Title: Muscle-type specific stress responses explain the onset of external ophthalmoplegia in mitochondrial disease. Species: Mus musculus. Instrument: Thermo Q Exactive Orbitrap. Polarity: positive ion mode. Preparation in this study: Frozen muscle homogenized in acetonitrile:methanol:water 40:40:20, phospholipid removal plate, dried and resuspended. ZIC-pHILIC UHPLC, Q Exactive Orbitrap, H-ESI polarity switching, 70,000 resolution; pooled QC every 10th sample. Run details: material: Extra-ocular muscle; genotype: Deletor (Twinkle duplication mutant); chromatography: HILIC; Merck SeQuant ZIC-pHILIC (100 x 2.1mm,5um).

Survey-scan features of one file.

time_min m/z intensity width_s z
9.27 81.070 1.3e5 23 -
9.29 115.050 6.2e5 21 -
9.29 166.072 4.4e5 19 -
9.31 240.109 3.7e5 14 -
9.31 203.139 2.1e5 16 -
9.31 327.195 1.7e5 19 -
9.33 243.109 3.3e5 15 -
9.33 288.203 2.4e5 33 -
9.33 254.080 2.2e5 21 -
9.33 152.071 1.8e5 16 -
9.33 589.113 1.4e5 8 -
9.33 290.160 1.3e5 20 -
9.34 229.107 9.7e4 13 -
9.34 204.098 9.4e4 6 -
9.36 116.066 1.6e6 10 -
9.36 116.112 7.0e5 21 -
9.36 116.065 5.5e5 7 -
9.36 117.104 5.5e5 19 -
9.36 60.058 4.5e5 19 -
9.36 116.115 3.4e5 13 -
9.36 116.114 2.4e5 21 -
9.36 381.180 1.0e5 13 -
9.38 119.078 9.3e4 15 -
9.40 116.066 2.1e6 12 -
9.40 116.074 1.7e6 7 -
9.40 131.082 2.2e5 19 -
9.40 156.102 1.6e5 16 -
9.42 59.073 1.9e5 5 -
9.42 177.098 1.2e5 12 -
9.42 174.124 1.0e5 10 -
9.44 354.202 2.3e5 22 -
9.44 268.141 2.1e5 12 -
9.44 329.154 2.0e5 17 -
9.44 237.054 1.0e5 14 -
9.44 111.092 9.6e4 13 -
9.46 231.134 2.4e6 12 1
9.46 400.146 2.8e5 10 -
9.46 190.127 2.0e5 15 -
9.46 384.151 1.6e5 20 -
9.46 368.166 1.2e5 9 -
9.46 323.039 1.2e5 7 -
9.46 310.107 1.1e5 6 -
9.46 68.050 1.1e5 9 -
9.46 64.016 9.5e4 26 -
9.48 198.089 1.4e6 14 1
9.48 157.097 6.4e5 19 -
9.48 231.170 6.3e5 15 1
9.48 285.083 2.6e5 13 -
9.50 104.107 2.3e5 16 -
9.52 189.123 1.6e6 14 -
9.52 267.137 1.6e6 13 -
9.52 59.059 5.6e5 14 -
9.52 153.041 3.1e5 15 -
9.52 309.148 2.2e5 23 -
9.54 222.149 2.0e5 12 -
9.54 56.013 1.4e5 16 -
9.54 70.063 1.2e5 9 -
9.56 209.154 1.5e5 24 -
9.56 298.097 1.2e5 37 -
9.56 158.081 1.0e5 7 -
9.56 180.159 9.6e4 7 -
9.58 322.055 7.8e5 13 -
9.58 399.162 3.5e5 12 -
9.58 247.129 3.0e5 12 -
9.58 270.148 2.1e5 12 -
9.58 298.106 1.7e5 8 -
9.58 254.139 1.2e5 26 -
9.58 308.091 1.1e5 9 -
9.58 150.077 9.3e4 7 -
9.58 342.152 9.2e4 6 -
9.60 327.158 2.0e6 24 1
9.60 306.081 3.1e5 13 -
9.60 198.185 2.4e5 17 -
9.60 419.315 1.3e5 7 -
9.60 210.170 1.1e5 53 -
9.60 141.113 1.1e5 10 -
9.62 102.091 1.8e6 33 1
9.62 183.043 7.6e5 16 -
9.62 134.081 6.3e5 16 -
9.62 126.022 1.2e5 10 -
9.62 186.112 1.1e5 7 -
9.62 175.096 1.0e5 8 -
9.64 190.144 8.7e5 13 -
9.64 59.062 3.2e5 8 -
9.64 212.106 2.3e5 9 -
9.64 297.144 2.0e5 7 -
9.64 198.011 1.8e5 8 -
9.64 202.082 1.6e5 10 -
9.64 137.060 1.2e5 10 -
9.64 60.081 1.2e5 24 -
9.64 145.097 1.1e5 15 -
9.64 364.117 1.0e5 6 -
9.64 256.165 1.0e5 8 -
9.66 282.120 1.2e6 15 1
9.66 363.155 2.8e5 7 -
9.66 201.112 2.0e5 13 -
9.66 144.102 1.4e5 16 -
9.66 91.054 1.3e5 9 -
9.67 204.123 1.8e6 7 -
9.67 61.040 1.0e6 66 -
9.67 147.044 9.4e5 12 -
9.67 123.044 8.1e5 12 -
9.67 164.092 5.0e5 14 -
9.67 144.065 4.8e5 7 -
9.67 132.077 4.5e5 22 -
9.67 230.152 3.4e5 13 -
9.67 269.088 2.8e5 6 -
9.67 270.120 2.6e5 10 -
9.67 180.069 2.1e5 7 -
9.67 418.156 2.1e5 9 -
9.67 167.107 2.1e5 6 -
9.67 192.160 1.8e5 9 -
9.67 206.154 1.7e5 17 -
9.67 188.035 1.7e5 7 -
9.67 239.148 1.4e5 17 -
9.67 138.055 1.2e5 23 -
9.69 161.092 2.0e6 13 -
9.69 132.102 1.1e6 26 -
9.69 69.045 4.6e5 54 -
9.69 393.168 3.4e5 7 -
9.69 156.984 2.6e5 3 -
9.69 204.009 2.6e5 7 -
9.69 183.078 2.6e5 8 -
9.69 255.134 2.0e5 7 -
9.71 149.027 8.9e5 9 -
9.71 369.213 3.1e5 9 -
9.71 276.144 2.9e5 6 -
9.71 74.024 2.1e5 6 -
9.73 59.073 1.2e6 7 -
9.73 186.185 7.3e5 19 -
9.73 56.050 3.1e5 44 -
9.75 60.081 8.8e5 6 -
9.75 380.110 3.4e5 7 -
9.79 199.037 1.4e6 10 -
9.79 74.060 3.4e5 9 -
9.81 162.332 1.6e6 15 -
9.81 163.133 6.2e5 50 -
9.81 81.045 6.1e5 143 -
9.81 59.069 4.1e5 9 -
9.85 103.039 9.7e5 13 -
9.85 323.218 7.2e5 5 -
9.87 161.893 1.4e6 14 -
9.87 177.043 1.2e6 10 -
9.87 85.028 9.8e5 14 -
9.87 713.065 5.0e5 14 -
9.87 57.034 2.5e5 17 -
9.89 161.130 8.7e5 12 -
9.89 264.133 5.9e5 9 -
9.89 176.139 5.7e5 19 -
9.89 161.140 5.7e5 12 -
9.89 100.112 3.7e5 13 -
9.91 711.068 5.6e5 14 -
9.93 162.093 2.4e6 15 -
9.93 162.163 8.7e5 7 -
9.93 179.041 8.5e5 12 -
9.93 220.081 7.4e5 12 -
9.93 408.143 5.9e5 8 -
9.95 162.098 2.4e6 14 -
9.95 136.022 6.2e5 133 -
9.95 238.092 5.7e5 8 -
9.98 149.117 2.6e5 19 -
9.98 60.058 2.0e5 12 -
10.00 141.999 2.2e6 12 -
10.00 158.154 4.0e5 36 -
10.00 112.076 4.0e5 5 -
10.00 118.090 3.1e5 13 -
10.00 322.107 3.1e5 6 -
10.02 201.016 1.5e6 10 -
10.02 144.102 1.1e6 10 -
10.02 291.191 8.7e5 10 -
10.02 69.045 5.2e5 8 -
10.02 666.131 2.9e5 9 -
10.02 218.042 1.7e5 6 -
10.02 100.112 1.6e5 13 -
10.04 133.061 6.4e5 10 -
10.04 332.075 4.1e5 8 -
10.04 150.113 4.0e5 44 -
10.04 230.158 1.6e5 5 -
10.06 596.216 7.4e5 9 1
10.06 136.062 5.5e5 13 -
10.06 329.005 4.9e5 44 -
10.06 63.786 1.4e5 8 -
10.06 256.165 1.3e5 30 -
10.08 349.117 2.1e6 20 -
10.08 190.107 1.3e6 38 -
10.08 86.060 6.0e5 41 -
10.08 256.202 3.4e5 20 -
10.08 63.787 2.0e5 7 -
10.08 418.157 1.6e5 7 -
10.10 239.139 1.4e6 38 -
10.10 315.158 4.7e5 20 -
10.10 534.204 3.3e5 8 -
10.10 162.093 3.3e5 6 -
10.10 378.133 2.2e5 13 -
10.10 162.141 1.8e5 9 -
10.10 156.077 1.6e5 8 -
10.10 227.103 1.4e5 10 -
10.10 279.159 1.3e5 29 -
10.10 196.080 1.3e5 19 -
10.10 268.104 1.3e5 8 -
10.10 214.180 1.2e5 22 -
10.12 382.106 3.3e5 10 -
10.12 469.097 2.4e5 9 -
10.12 130.050 1.9e5 12 -
10.12 395.166 1.2e5 6 -
10.14 544.084 7.3e5 9 1
10.14 350.121 3.3e5 14 -
10.14 476.198 2.2e5 9 -
10.14 204.087 1.9e5 13 -
10.14 413.176 1.7e5 8 -
10.14 245.113 1.6e5 12 -
10.14 216.123 1.3e5 26 -
10.16 274.092 1.2e6 10 1
10.16 229.118 8.4e5 33 1
10.16 292.103 6.5e5 13 1
10.16 113.107 5.8e5 26 -
10.16 261.119 2.5e5 15 -
10.16 358.170 1.9e5 9 -
10.16 332.095 1.7e5 10 -
10.16 359.088 1.7e5 10 -
10.16 330.059 1.5e5 8 -
10.16 314.085 1.4e5 6 -
10.16 352.162 1.4e5 13 -
10.16 89.035 1.3e5 9 -
10.16 371.315 1.3e5 13 -
10.16 389.214 1.1e5 8 -
10.18 310.113 1.6e6 12 1
10.18 100.076 6.2e5 20 -
10.18 194.118 6.0e5 37 -
10.18 156.102 2.9e5 10 -
10.18 164.067 2.5e5 30 -
10.18 272.134 2.4e5 12 -
10.18 257.153 2.3e5 33 -
10.18 293.063 1.7e5 8 -
10.18 212.149 1.2e5 17 -
10.18 300.165 1.2e5 9 -
10.18 256.081 1.0e5 10 -
10.20 167.048 1.6e6 10 1
10.20 139.018 8.1e5 34 -
10.20 225.131 6.6e5 43 -
10.20 178.107 5.9e5 16 -
10.20 203.139 5.8e5 9 -
10.20 290.135 5.7e5 10 1
10.20 123.040 5.4e5 33 1
10.20 222.112 4.5e5 24 -
10.20 162.122 4.5e5 6 -
10.20 176.092 4.4e5 13 -
10.20 97.991 4.3e5 27 -
10.20 174.149 2.8e5 6 -
10.20 168.077 2.6e5 6 -
10.20 183.102 2.3e5 26 -
10.20 87.044 2.1e5 17 -
10.20 215.094 1.9e5 9 -
10.20 284.197 1.4e5 15 -
10.20 170.117 1.2e5 13 -
10.20 171.138 1.1e5 8 -
10.20 196.170 1.0e5 9 -
10.20 198.112 1.0e5 8 -
10.22 351.158 8.2e5 13 -
10.22 250.051 4.5e5 22 -
10.22 320.091 3.6e5 12 -
10.22 550.235 3.2e5 8 -
10.22 234.077 2.6e5 24 -
10.22 205.107 2.2e5 14 -
10.22 255.107 1.5e5 7 -
10.22 212.118 1.2e5 29 -
10.22 380.112 1.1e5 6 -
10.24 118.082 2.0e5 23 -
10.24 133.032 1.4e5 13 -
10.24 298.097 1.0e5 8 -
10.24 219.086 9.6e4 7 -
10.26 83.060 2.4e6 13 -
10.26 72.081 7.7e5 36 -
10.26 96.068 3.3e5 6 -
10.26 283.058 1.9e5 8 -
10.26 128.057 1.8e5 13 -
10.26 60.058 1.4e5 16 -
10.26 131.082 1.3e5 13 -
10.26 143.107 1.2e5 27 -
10.26 182.165 1.1e5 17 -
10.26 150.058 1.0e5 14 -
10.28 301.068 4.7e5 10 -
10.28 241.105 2.4e5 13 -
10.28 241.032 2.2e5 13 -
10.28 241.149 2.0e5 14 -
10.28 389.104 1.2e5 16 -
10.28 384.150 1.2e5 23 -
10.28 167.107 1.2e5 15 -
10.28 119.083 1.1e5 12 -
10.29 452.217 2.3e6 13 1
10.29 241.119 1.5e6 9 -
10.29 541.190 2.8e5 9 -
10.29 338.341 1.8e5 30 -
10.29 190.119 1.4e5 17 -
10.29 453.137 1.3e5 10 -
10.29 159.051 9.4e4 15 -
10.31 197.140 1.4e6 14 1
10.31 168.113 7.3e5 12 -
10.31 263.111 5.9e5 14 1
10.31 256.093 5.9e5 9 -
10.31 121.570 5.9e5 7 -
10.31 96.068 4.5e5 5 -
10.31 124.087 3.2e5 20 -
10.31 132.066 3.0e5 14 -
10.31 60.281 2.6e5 8 -
10.31 195.088 2.2e5 17 -
10.31 419.315 1.3e5 27 -
10.31 240.733 9.9e4 8 -
10.33 481.252 1.8e6 8 1
10.33 224.103 5.1e5 12 -
10.33 279.086 4.4e5 12 -
10.33 95.060 3.0e5 10 -
10.33 180.113 2.3e5 12 -
10.33 169.086 2.0e5 20 -
10.33 126.103 1.2e5 12 -
10.33 179.129 1.2e5 15 -
10.35 189.087 3.7e5 12 -
10.35 117.066 3.5e5 13 -
10.35 194.092 1.9e5 12 -
10.35 143.070 1.4e5 14 -
10.35 434.206 1.4e5 10 -
10.35 503.233 9.8e4 7 -
10.35 141.091 9.6e4 19 -
10.35 235.154 9.3e4 12 -
10.37 90.055 2.3e6 6 1
10.37 153.066 3.1e5 15 -
10.37 331.002 1.6e5 33 -
10.37 358.197 1.1e5 10 -
10.39 176.128 7.0e5 13 -
10.39 206.102 2.3e5 9 -
10.39 171.065 2.1e5 13 -
10.39 189.076 2.0e5 12 -
10.39 187.096 1.9e5 19 -
10.39 163.071 1.4e5 12 -
10.39 260.161 1.1e5 10 -
10.41 134.081 1.4e6 14 1
10.41 205.118 9.9e5 10 1
10.41 166.086 5.5e5 24 -
10.41 188.103 5.3e5 13 -
10.41 159.076 2.4e5 9 -
10.41 118.090 2.3e5 15 -
10.41 205.068 2.1e5 19 -
10.41 148.060 1.3e5 26 -
10.41 111.092 1.3e5 27 -
10.41 172.133 1.1e5 27 -
10.41 180.044 9.5e4 6 -
10.43 120.062 4.5e5 9 -
10.43 366.144 3.4e5 8 -
10.43 84.044 3.4e5 12 -
10.43 331.153 2.6e5 13 -
10.43 487.279 2.4e5 9 -
10.43 246.181 1.6e5 7 -
10.43 120.100 1.3e5 14 -
10.43 120.057 1.2e5 9 -
10.43 173.081 1.1e5 14 -
10.45 88.076 9.0e5 34 -
10.45 187.108 4.1e5 9 -
10.45 204.098 2.8e5 16 -
10.45 213.094 2.2e5 34 -
10.45 168.069 1.8e5 21 -
10.45 337.079 1.5e5 10 -
10.45 388.230 1.2e5 8 -
10.45 119.083 1.1e5 10 -
10.45 230.079 1.1e5 9 -
10.45 277.189 1.0e5 8 -
10.47 191.103 1.7e6 10 1
10.47 138.600 3.0e5 14 -
10.47 161.092 2.3e5 14 -
10.47 174.076 2.2e5 9 -
10.47 239.124 1.8e5 5 -
10.47 345.188 1.5e5 10 -
10.47 118.092 1.4e5 12 -
10.47 247.129 1.3e5 10 -
10.47 219.109 1.3e5 7 -
10.47 441.154 1.1e5 10 -
10.49 56.050 8.2e5 17 -
10.49 233.113 3.8e5 10 -
10.49 139.123 3.4e5 42 -
10.49 260.172 2.7e5 9 -
10.49 97.076 1.2e5 5 -
10.49 122.072 9.5e4 9 -
10.51 146.081 4.7e5 14 -
10.51 401.214 4.0e5 12 -
10.51 112.087 3.6e5 29 -
10.51 212.085 3.0e5 27 -
10.51 118.082 2.1e5 9 -
10.51 254.139 1.1e5 22 -
10.53 144.982 8.5e5 29 -
10.53 214.099 3.7e5 29 -
10.53 106.086 3.5e5 40 -
10.53 121.063 2.9e5 9 -
10.53 338.253 2.5e5 14 -
10.53 230.044 2.0e5 8 -
10.55 108.011 1.7e6 5 -
10.55 246.022 3.2e5 8 -
10.55 370.094 2.3e5 10 -
10.55 332.147 2.1e5 7 -
10.55 589.297 1.8e5 16 -
10.57 170.058 1.2e6 9 -
10.57 620.124 5.3e5 9 -
